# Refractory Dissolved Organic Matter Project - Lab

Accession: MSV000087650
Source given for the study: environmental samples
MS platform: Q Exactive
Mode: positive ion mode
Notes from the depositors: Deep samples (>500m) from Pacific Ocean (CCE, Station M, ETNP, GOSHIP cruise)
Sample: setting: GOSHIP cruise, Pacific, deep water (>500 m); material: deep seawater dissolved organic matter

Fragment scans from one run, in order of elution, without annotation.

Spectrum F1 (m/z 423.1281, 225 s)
423.1241|100
391.1520|31
405.1682|24
405.1158|15
363.1561|15
373.1405|14
345.1052|14
363.1205|13
349.1401|12
345.1401|12
377.1735|11
391.1110|11
377.1316|11
317.1054|8
359.1145|8
359.1611|7
331.1267|7
387.1540|7
379.1409|6
299.0929|6
327.0880|6
360.1455|5
285.1132|5
289.1107|5
303.1276|5
299.1291|5
271.0974|5
313.1140|5

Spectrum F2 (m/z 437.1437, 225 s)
437.1455|100
419.1368|20
405.1233|19
377.1319|17
391.1461|13
359.1192|13
405.1732|13
387.1180|13
419.1912|12
373.1345|11
363.1164|9
331.1187|9
313.1069|9
341.1023|8
359.1565|8
363.1544|8
375.1509|8
345.0978|7
387.1574|7
345.1411|7
401.1235|6
287.1288|6
222.0759|6
393.1165|6
377.1723|5
285.1117|5
255.1037|5
327.1248|5

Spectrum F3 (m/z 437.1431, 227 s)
437.1456|100
405.1236|20
419.1357|19
377.1317|15
359.1191|14
391.1455|14
419.1893|12
387.1136|11
405.1735|10
401.1292|10
373.1325|10
345.1405|9
331.1226|9
363.1196|8
313.1061|7
359.1588|7
393.1540|6
387.1638|6
363.1478|6
327.1245|6
317.1048|6
341.1039|6
355.1187|5
345.1029|5
377.1721|5
375.1460|5
401.1708|5
409.1622|5

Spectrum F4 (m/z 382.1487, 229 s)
365.1352|100
351.1210|87
323.1243|60
351.1581|59
337.1392|54
365.1788|49
333.1122|48
259.0958|42
347.1127|40
305.1084|40
319.1165|34
277.1140|31
309.1451|27
273.1133|26
309.1109|25
215.1078|23
287.0925|22
311.1300|22
249.1126|21
338.1265|21
291.1318|21
301.1119|21
291.0998|20
217.0864|19
355.1238|19
231.1018|19
245.1175|19
219.1011|19

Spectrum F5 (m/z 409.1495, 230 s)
409.1535|100
377.1340|44
391.1479|35
349.1362|24
363.1548|20
359.1216|19
331.1226|17
335.1219|16
377.1716|13
345.1353|13
303.1247|10
373.1327|10
285.1098|9
364.1368|9
391.1878|8
317.1129|8
313.1052|8
299.1274|7
391.1039|7
317.1413|7
363.1101|6
275.0912|6
345.1010|6
331.0819|6
303.0870|5
332.1133|5
335.1586|5
377.0888|5

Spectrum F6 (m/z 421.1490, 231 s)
421.1546|100
403.1476|22
389.1343|19
375.1519|16
361.1364|15
343.1248|11
403.1886|9
389.1744|9
357.1382|8
371.1225|8
315.1267|8
329.1077|7
347.1226|7
297.1119|6
301.1046|5
385.1325|5
269.1136|5
393.1644|4
325.1109|4
339.1230|4
359.1528|4
347.1584|4
375.1118|4
403.1037|4
287.1294|4
331.1616|4
377.1236|4
361.1767|4

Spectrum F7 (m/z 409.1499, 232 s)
409.1537|100
377.1350|45
391.1476|35
349.1374|28
363.1551|24
331.1253|19
359.1237|16
335.1219|14
345.1377|13
391.1886|12
303.1256|12
377.1723|10
391.0973|10
317.1060|10
285.1102|9
271.0945|9
327.1205|9
373.1303|7
345.0999|7
299.1283|7
259.0966|7
257.1162|7
364.1406|7
363.1107|7
313.1103|6
289.1130|6
335.1597|6
317.1425|6

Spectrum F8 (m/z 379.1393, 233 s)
379.1431|100
347.1231|24
361.1359|24
319.1263|17
333.1414|13
347.1604|13
315.1248|10
361.1759|10
273.1089|8
301.1100|8
255.1007|7
305.1111|7
283.0947|6
287.1289|6
343.1203|6
329.1083|6
351.1598|5
259.0937|5
362.1220|5
305.1474|5
334.1306|5
245.1171|4
213.0900|4
227.1068|4
333.1035|4
287.0968|4
319.1646|4
297.1128|4

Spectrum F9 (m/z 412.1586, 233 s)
395.1515|100
381.1338|82
353.1373|64
339.1214|63
335.1304|62
363.1209|60
367.1202|51
381.1714|46
367.1551|45
317.1021|38
377.1314|36
325.1091|34
279.1004|34
321.1118|33
281.1140|28
275.0901|28
350.1258|28
368.1335|27
239.1075|26
189.0888|26
217.0858|25
377.1776|24
368.1730|24
271.0959|20
163.0749|20
261.1126|19
349.1454|19
253.0865|18

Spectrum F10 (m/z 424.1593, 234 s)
393.1252|100
407.1442|80
365.1349|68
347.1219|65
393.1739|52
379.1474|49
407.1917|44
375.1162|40
329.0983|37
319.1205|35
361.1334|35
351.1162|34
343.1183|34
301.1090|33
333.1040|32
333.1453|32
287.0916|29
389.1292|27
305.1071|26
351.1542|26
375.1559|25
315.1281|21
389.1713|21
285.1144|20
283.0963|20
303.1277|20
243.1020|19
259.0967|19

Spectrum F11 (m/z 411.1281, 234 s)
379.1516|100
393.1717|76
365.1330|61
361.1385|61
351.1146|53
351.1576|53
333.1447|52
379.1099|52
337.1395|50
393.1154|48
319.1280|39
333.0974|39
347.1133|37
366.1526|36
305.1064|34
287.0914|34
365.1722|32
375.1526|28
349.1290|27
259.0952|27
329.1382|27
231.1007|27
301.1101|26
361.0959|26
347.1542|26
315.0863|25
243.1016|24
334.1293|24

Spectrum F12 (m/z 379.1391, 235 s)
347.1245|100
361.1359|82
319.1284|75
347.1620|57
333.1411|56
361.1730|40
301.1134|35
315.1256|31
329.1115|31
343.1216|25
287.1252|24
255.1005|23
305.1101|23
334.1296|22
273.1155|20
305.1458|20
319.1665|19
283.0961|19
259.0922|18
229.0854|17
287.0962|16
333.0994|16
291.1268|16
245.1183|16
241.0864|15
351.1568|15
302.1032|14
213.0911|14

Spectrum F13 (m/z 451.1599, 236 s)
419.1450|100
433.1569|93
373.1357|63
401.1325|57
405.1664|56
391.1451|52
377.1320|40
387.1507|39
391.1030|38
359.1204|35
415.1406|34
433.1139|33
345.1326|33
327.0919|31
327.1159|30
355.1195|30
405.1231|28
389.1672|26
313.1078|26
433.2006|25
345.0979|24
341.1043|23
299.0913|22
419.1003|22
419.1855|22
373.0958|21
330.1328|21
407.1336|21

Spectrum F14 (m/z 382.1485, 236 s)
351.1206|100
365.1366|82
323.1262|74
365.1757|67
305.1088|66
337.1421|65
351.1578|54
309.1104|43
277.1072|42
333.1097|40
347.1154|40
319.1233|37
323.1631|34
287.0915|33
245.0806|32
203.1064|28
309.1455|28
259.0973|28
320.1526|28
333.1466|26
273.1119|26
217.0867|25
231.1017|25
301.1457|24
301.1103|24
305.1490|24
291.0936|24
322.1320|24

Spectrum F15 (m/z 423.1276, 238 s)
391.1512|100
405.1664|70
349.1397|52
363.1562|50
345.1422|46
373.1395|43
363.1136|38
405.1237|38
377.1250|36
391.1103|34
345.1024|32
331.1245|28
359.1554|28
377.1710|27
387.1521|25
317.1056|25
359.1144|24
361.1300|23
341.1392|22
289.1051|21
360.1468|20
327.1261|19
317.1407|19
373.0965|19
299.1305|19
313.1103|19
243.1017|19
379.1384|18

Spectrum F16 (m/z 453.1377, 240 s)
453.1313|100
421.1626|14
435.3298|13
421.1122|13
403.1532|11
375.1105|11
435.1361|11
389.1305|9
435.1737|9
393.1202|9
375.1556|8
347.1156|8
357.1003|7
361.1387|7
407.1394|6
379.1467|6
301.1081|6
393.1649|6
329.1049|6
403.1105|6
391.1395|5
285.1109|5
417.1631|5
322.2484|5
315.0869|5
407.1799|5
287.1267|5
329.1389|5

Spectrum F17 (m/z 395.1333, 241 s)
395.1293|100
363.1538|19
363.1211|18
377.1241|17
335.1206|16
377.1761|13
349.1328|13
317.1053|12
331.1216|10
289.1088|10
299.0926|9
335.1603|9
345.1015|8
350.1618|7
271.0951|7
261.1089|7
303.1260|7
321.1431|7
321.1118|6
331.1585|6
349.1790|6
345.1391|6
273.1110|6
285.1121|5
359.1557|5
243.1017|5
229.0863|5
313.1439|5

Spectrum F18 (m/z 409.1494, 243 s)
409.1514|100
377.1323|37
391.1454|30
349.1354|24
363.1510|20
331.1234|18
377.1710|16
359.1205|16
345.1362|15
285.1111|14
317.1068|14
335.1233|12
303.1237|12
313.1074|10
373.1310|9
349.0945|9
391.1006|8
391.1965|8
257.1167|8
271.0939|8
243.1019|8
289.1041|7
365.1222|7
299.1270|7
259.0961|7
273.1109|7
299.0912|7
321.1376|7

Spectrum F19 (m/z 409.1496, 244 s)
409.1518|100
377.1338|32
391.1433|26
349.1352|21
363.1506|18
331.1215|16
359.1201|15
377.1716|14
335.1207|13
345.1355|12
317.1066|11
303.1227|11
285.1115|10
313.1068|9
373.1317|9
271.0956|9
257.1161|8
289.1040|7
349.0924|7
299.0919|7
327.1224|7
299.1221|7
364.1371|7
275.0887|6
365.1175|6
259.0943|6
355.1163|6
391.1007|5

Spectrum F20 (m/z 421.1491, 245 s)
421.1524|100
403.1492|21
389.1351|19
361.1363|15
375.1518|13
343.1233|9
403.1954|9
389.1779|8
357.1378|8
315.1247|8
347.1215|8
371.1201|7
297.1125|6
377.1228|5
385.1321|5
377.1664|5
329.1431|5
301.1114|5
255.1017|5
287.1271|5
329.1063|4
347.1600|4
311.1307|4
283.0964|4
339.1255|4
325.1107|4
357.1018|4
269.1174|4

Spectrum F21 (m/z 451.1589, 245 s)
419.1416|100
433.1548|89
373.1353|67
391.1491|62
405.1642|48
359.1154|43
387.1515|42
401.1279|42
377.1284|36
345.1319|33
355.1174|32
389.1582|31
345.1043|30
313.1060|30
327.1240|29
415.1402|28
407.1248|28
359.1553|27
369.1349|26
433.1968|25
299.0906|25
331.1205|25
363.1073|24
317.1052|24
301.1083|23
391.1065|22
227.1051|22
373.0950|22

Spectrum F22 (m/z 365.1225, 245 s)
365.1240|100
333.1443|26
347.1587|20
305.1473|12
347.1187|11
333.1043|11
305.1094|11
319.1180|9
287.0910|9
259.0948|8
319.1586|7
291.1312|7
273.1095|7
301.1409|7
241.0851|7
301.1067|7
348.1436|6
329.1417|6
320.1465|6
287.1299|6
245.0803|5
231.1002|5
275.1268|5
241.1195|5
337.1421|5
201.0903|4
217.0849|4
213.0905|4

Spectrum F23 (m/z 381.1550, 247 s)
381.1602|100
349.1385|47
363.1501|33
321.1436|22
335.1564|15
307.1250|15
303.1237|15
275.0874|14
331.1287|14
303.0864|14
345.1354|13
335.1105|12
321.0984|12
317.1391|12
349.0998|11
289.1090|11
363.1091|10
317.1069|10
271.0945|9
247.0923|9
257.0799|9
275.1276|9
261.1085|9
257.1166|9
336.1401|8
215.1069|8
229.0859|8
364.1391|8

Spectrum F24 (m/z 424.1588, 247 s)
393.1234|100
365.1335|74
407.1346|72
393.1739|72
347.1191|67
361.1333|63
379.1505|63
407.1917|48
375.1119|47
329.1021|44
301.1023|42
375.1600|39
351.1181|38
333.1015|36
333.1330|35
259.0964|33
351.1554|32
319.1202|31
315.1247|30
380.1719|30
347.1601|28
365.1711|28
343.1204|27
285.1138|27
305.1063|26
283.0989|26
273.1134|25
287.0929|25

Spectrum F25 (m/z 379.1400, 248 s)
379.1427|100
347.1232|20
361.1342|19
319.1261|13
301.1100|12
347.1610|12
333.1387|12
361.1765|11
315.1248|10
273.1100|9
329.1087|7
287.1293|7
343.1197|6
255.0996|6
259.0925|5
297.1123|5
241.0851|5
319.1649|5
305.1085|4
231.0986|4
283.0967|4
333.1793|4
227.1065|4
245.1175|4
217.0853|4
343.1581|4
287.0946|4
201.0902|4

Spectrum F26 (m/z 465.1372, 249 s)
433.1611|100
447.1789|97
447.1203|71
373.1357|63
405.1207|52
387.1050|51
387.1556|50
391.1487|49
405.1679|46
419.1333|45
429.1617|43
433.1172|42
359.1147|41
341.1016|39
415.1482|39
419.1800|38
421.1482|37
327.1234|37
369.0974|36
359.1560|34
401.1269|34
401.1614|32
403.1759|32
295.0948|29
297.1115|28
309.1095|28
420.1639|28
415.1086|26

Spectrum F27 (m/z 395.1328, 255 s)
395.1286|100
363.1568|24
377.1216|17
363.1183|16
377.1734|15
335.1160|14
289.1085|12
349.1305|11
331.1194|11
317.1049|10
335.1584|10
271.0945|9
345.1452|9
303.1269|9
345.0992|8
321.1397|8
299.0919|7
331.1571|7
243.1010|6
303.0894|6
229.0837|6
321.1008|6
287.1292|6
275.0890|6
313.1077|5
299.1293|5
257.0816|5
261.1129|5

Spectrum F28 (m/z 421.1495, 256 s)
421.1506|100
264.0917|16
403.1418|16
389.1348|15
361.1383|14
375.1517|12
343.1237|10
389.1752|9
357.1380|9
371.1232|9
403.1936|7
315.1259|7
347.1208|7
329.1068|6
325.1100|5
297.1111|4
287.1251|4
359.1552|4
269.1171|4
283.0948|4
385.1331|4
361.1761|4
255.1022|4
273.1139|4
329.1435|4
301.1106|4
371.1631|4
375.1094|3

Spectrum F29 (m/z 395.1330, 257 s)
395.1282|100
363.1572|22
377.1700|16
377.1195|16
363.1160|15
335.1174|14
317.1056|13
289.1041|12
331.1209|12
349.1349|9
303.1259|9
275.0898|9
345.1440|9
271.0949|9
299.0922|9
243.1001|8
321.1447|8
299.1232|7
317.1453|7
257.0796|7
261.1086|6
285.1140|6
359.1568|6
255.1006|6
313.1090|5
271.1338|5
229.0858|5
350.1629|5

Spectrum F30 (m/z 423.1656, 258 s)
391.1517|100
405.1638|70
363.1548|63
345.1368|50
349.1392|49
373.1383|46
345.1001|37
377.1696|36
363.1067|36
359.1149|34
377.1289|34
317.1049|33
285.1138|32
387.1463|31
299.1288|31
299.0977|31
327.1256|30
331.1252|29
391.1067|29
303.1259|28
317.1437|27
379.1356|26
359.1517|26
361.1239|25
313.1100|24
303.0897|24
275.0903|22
271.0968|20

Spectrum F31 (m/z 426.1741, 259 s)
409.1648|100
395.1526|75
251.1046|61
367.1525|53
349.1375|49
377.1311|43
339.1245|42
382.1572|41
289.1085|40
331.1211|39
381.1403|39
321.1456|38
243.1023|38
364.1454|37
331.0836|36
353.1357|35
257.1189|34
391.1517|34
367.1173|34
363.1563|33
335.1270|32
399.1503|32
345.1400|32
303.1251|31
217.0868|31
261.0752|31
307.1340|30
285.1151|29

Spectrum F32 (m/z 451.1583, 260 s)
451.1650|100
419.1393|17
433.1520|16
391.1454|12
373.1349|11
345.1340|9
405.1602|9
377.1290|8
401.1278|8
327.1243|7
355.1186|7
419.1832|7
285.1119|6
359.1559|6
387.1488|6
331.1207|6
433.1962|6
313.1079|6
359.1175|6
299.0895|6
341.1421|5
407.1322|5
391.1051|5
415.1468|5
281.1159|5
383.1201|5
271.0982|4
283.1325|4

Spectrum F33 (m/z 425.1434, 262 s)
425.1378|100
393.1237|17
347.1103|16
407.1345|15
393.1746|14
365.1330|14
379.1414|12
329.1026|12
361.1299|12
301.1069|11
319.1147|10
351.1138|10
287.0883|9
407.1911|9
333.1381|9
259.0945|8
375.1105|8
273.1117|7
343.1187|7
315.0867|7
351.1553|7
363.1453|7
389.1271|6
333.1010|6
283.0959|6
365.1703|6
305.1042|6
375.1564|6

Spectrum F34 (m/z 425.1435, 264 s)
425.1376|100
393.1723|14
393.1213|14
365.1287|11
347.1187|10
301.1086|10
407.1330|10
379.1436|9
361.1306|9
329.1035|9
407.1912|8
303.1204|8
351.1590|8
273.1102|8
319.1234|7
259.0942|7
333.1005|7
287.0927|7
333.1410|7
375.1147|7
315.0882|6
285.1132|6
229.0862|6
283.0989|6
347.1570|6
351.1219|6
305.1054|5
365.1711|5

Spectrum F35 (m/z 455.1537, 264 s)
455.1478|100
377.1285|18
437.1517|17
423.1391|12
395.1427|12
363.1137|11
405.1260|10
409.1551|10
349.1334|10
271.0958|10
331.1189|9
335.1143|9
299.0903|9
327.0854|9
345.0972|8
313.1066|8
367.1506|8
289.1072|8
359.1144|8
259.0952|8
287.1272|8
231.1004|7
241.0852|7
345.1373|7
391.1492|7
341.1006|7
317.1375|7
257.1165|6

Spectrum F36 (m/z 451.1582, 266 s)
451.1643|100
433.1516|15
391.1487|12
419.1388|12
373.1347|11
327.1250|8
345.1346|8
355.1220|7
405.1581|7
401.1237|6
331.1226|6
387.1463|6
377.1266|6
419.1827|6
299.1288|6
359.1135|5
363.1511|5
285.1099|5
433.1957|5
313.1094|5
415.1459|5
377.1699|4
283.1336|4
289.1075|4
311.1288|4
389.1626|4
295.0984|4
299.0935|4

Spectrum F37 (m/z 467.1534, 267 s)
467.1509|100
449.1457|11
435.1277|8
389.1244|8
407.1382|8
435.1850|7
421.1541|6
329.0999|6
405.1554|5
417.1262|5
51.9056|5
371.1162|5
343.1213|5
403.1443|5
375.1134|5
417.1671|4
299.1280|4
449.1924|4
393.1283|4
361.1356|4
315.1226|4
319.1196|4
259.0956|4
285.1131|4
301.1092|4
389.1684|4
390.1562|4
357.0984|3

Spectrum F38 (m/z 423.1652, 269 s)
391.1490|100
405.1611|80
363.1501|64
345.1349|57
327.1253|50
359.1506|49
331.1229|48
349.1373|44
377.1653|43
299.1245|40
317.1005|38
373.1353|38
285.1089|33
387.1420|33
317.1353|33
299.0965|33
391.0986|33
405.1100|32
363.1056|30
271.0949|29
257.0792|29
345.0957|26
313.1078|25
255.1015|24
303.1267|24
273.1112|23
377.1193|23
331.1565|22

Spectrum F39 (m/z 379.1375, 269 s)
379.1406|100
361.1328|18
319.1236|15
347.1586|13
347.1224|13
301.1086|12
333.1367|12
273.1101|11
315.1240|10
361.1749|9
255.1006|7
259.0945|7
245.1152|7
343.1195|6
283.0962|6
231.1003|6
305.1412|5
329.1021|5
257.1158|5
287.1258|5
287.0893|4
217.0848|4
259.1306|4
213.0915|4
227.1066|4
291.1279|4
241.0857|4
334.1294|4

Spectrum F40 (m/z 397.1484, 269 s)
397.1523|100
365.1379|37
301.1085|26
379.1475|25
319.1164|24
337.1344|22
273.1113|19
351.1506|18
291.1200|18
333.1341|18
231.1005|17
305.0996|17
259.0951|15
347.1135|14
361.1324|12
323.1297|12
277.1083|12
215.1074|12
287.1298|11
365.1762|11
315.1255|11
219.1018|11
229.1230|10
247.0965|10
287.0934|10
320.1148|10
203.0707|10
201.0912|9

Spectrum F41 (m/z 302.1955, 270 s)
274.1096|100
284.1310|80
242.0802|74
256.1008|74
242.1210|74
270.1155|63
274.1455|60
284.0987|59
256.1391|53
270.0787|39
246.1162|34
258.1498|33
258.1129|32
260.0934|32
239.1264|25
193.1201|24
79.9886|23
241.1232|23
231.1014|21
119.0389|20
152.0234|20
132.9150|20
214.0917|19
108.8924|18
228.1075|18
160.1243|16
59.0821|16

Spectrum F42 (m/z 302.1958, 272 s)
274.1068|100
242.0806|99
284.1288|98
274.1410|94
242.1206|84
256.1362|77
256.1003|74
270.1127|70
270.0769|62
284.0956|57
258.2214|55
239.1264|49
260.0940|46
228.1057|38
246.1138|31
242.0449|30
241.9562|28
90.9417|28
248.0954|27
227.7817|27
152.0238|27
162.0905|26
211.8813|25
118.9334|24
210.0273|24
79.9416|23
108.9011|23

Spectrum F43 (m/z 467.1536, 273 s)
467.1505|100
389.1228|9
435.1273|9
449.1567|8
435.1856|7
329.1034|7
407.1369|7
343.1201|6
51.9059|6
371.1087|6
449.2033|6
361.1281|5
421.1553|5
347.1179|5
375.1156|5
301.1097|5
357.1357|4
393.1311|4
405.1573|4
329.1414|4
423.1674|4
325.1098|4
417.1688|4
417.1278|4
245.1181|4
315.0886|4
315.1258|4
311.0924|4

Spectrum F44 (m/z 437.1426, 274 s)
437.1396|100
405.1694|10
419.1292|8
377.1257|8
405.1217|8
359.1097|7
331.1215|7
419.1853|7
345.1338|6
391.1367|6
313.1090|6
363.1581|6
375.1386|5
327.1254|5
377.1753|5
299.1293|5
345.1037|5
373.1278|4
285.1122|4
313.1448|4
387.1550|4
271.0939|4
359.1555|4
341.1025|4
341.1353|4
317.1012|4
401.1666|4
213.0915|4

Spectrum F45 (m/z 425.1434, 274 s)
425.1373|100
393.1726|13
347.1096|13
407.1298|12
365.1288|12
393.1201|12
407.1903|9
287.0904|9
351.1566|9
329.1019|9
319.1136|9
379.1405|8
361.1311|8
329.1332|8
259.0951|7
333.1383|7
287.1247|7
241.0854|7
315.1248|7
301.1083|7
257.1169|6
365.1696|6
315.0875|6
277.1068|6
273.1113|6
375.1541|6
285.1121|6
343.1183|6

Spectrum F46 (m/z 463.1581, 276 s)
463.1620|100
445.1499|10
431.1332|7
385.1324|7
403.1434|6
445.2052|6
417.1583|5
357.1338|5
431.1904|5
339.1235|4
413.1330|4
297.1120|4
419.1729|4
343.1196|4
389.1693|4
401.1613|4
367.1177|3
269.1167|3
389.1299|3
325.1102|3
353.1019|3
353.1378|3
311.1281|3
427.1790|3
399.1484|3
375.1482|3
371.1162|3
419.1306|3

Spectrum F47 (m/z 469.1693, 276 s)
469.1743|100
451.1750|15
409.1687|14
437.1617|14
451.1233|11
419.1423|11
345.1328|10
423.1739|9
391.1481|9
377.1345|9
331.1194|9
395.1463|8
363.1561|8
335.1218|8
341.1025|8
299.1274|8
359.1165|8
315.1242|8
313.1086|7
331.0817|7
355.1183|7
369.1363|7
406.1546|7
346.1306|7
332.1167|7
217.0850|7
285.1108|7
433.1517|6

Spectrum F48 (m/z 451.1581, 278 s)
451.1616|100
419.1376|11
391.1436|10
433.1474|10
373.1270|10
355.1181|9
327.1229|8
345.1353|8
419.1883|7
331.1183|6
405.1573|6
433.1927|5
313.1073|5
309.1109|5
387.1474|5
285.1095|5
377.1254|5
389.1605|5
359.1134|5
269.1171|4
317.1026|4
281.1163|4
401.1292|4
257.1167|4
255.1008|4
341.1019|4
369.1348|4
345.0968|3

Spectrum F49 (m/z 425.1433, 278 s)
425.1380|100
393.1704|16
329.1032|11
407.1291|11
347.1100|11
393.1199|10
365.1302|10
379.1417|9
319.1233|9
301.1042|8
361.1286|8
287.1274|7
329.1396|7
259.0935|7
287.0888|7
375.1568|7
315.1263|7
333.1004|7
363.1394|7
351.1560|7
407.1811|7
305.1066|7
365.1713|7
343.1202|6
347.1589|6
375.1120|6
259.1341|6
273.1115|6

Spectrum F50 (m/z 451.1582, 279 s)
451.1629|100
419.1454|12
433.1487|11
373.1346|10
391.1492|9
327.1250|7
405.1567|7
313.1086|6
355.1200|6
377.1283|5
341.1410|5
387.1445|5
331.1165|5
345.1347|5
359.1147|5
389.1607|5
359.1514|5
401.1252|5
419.1833|4
433.1972|4
407.1346|4
309.1128|4
341.1038|4
299.1299|4
401.1702|4
243.1016|3
407.1732|3
285.1133|3

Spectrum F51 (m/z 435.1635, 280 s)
403.1452|100
417.1588|92
357.1361|70
375.1507|64
389.1623|57
343.1210|52
329.1392|51
311.1276|47
371.1515|46
297.1120|44
391.1346|40
385.1305|40
339.1236|39
315.1244|39
353.1394|37
361.1310|36
329.1039|35
285.1121|34
375.1031|33
325.1451|33
325.1075|32
343.1570|31
301.1070|29
403.0966|29
399.1423|29
357.0992|28
239.1065|25
283.1325|25
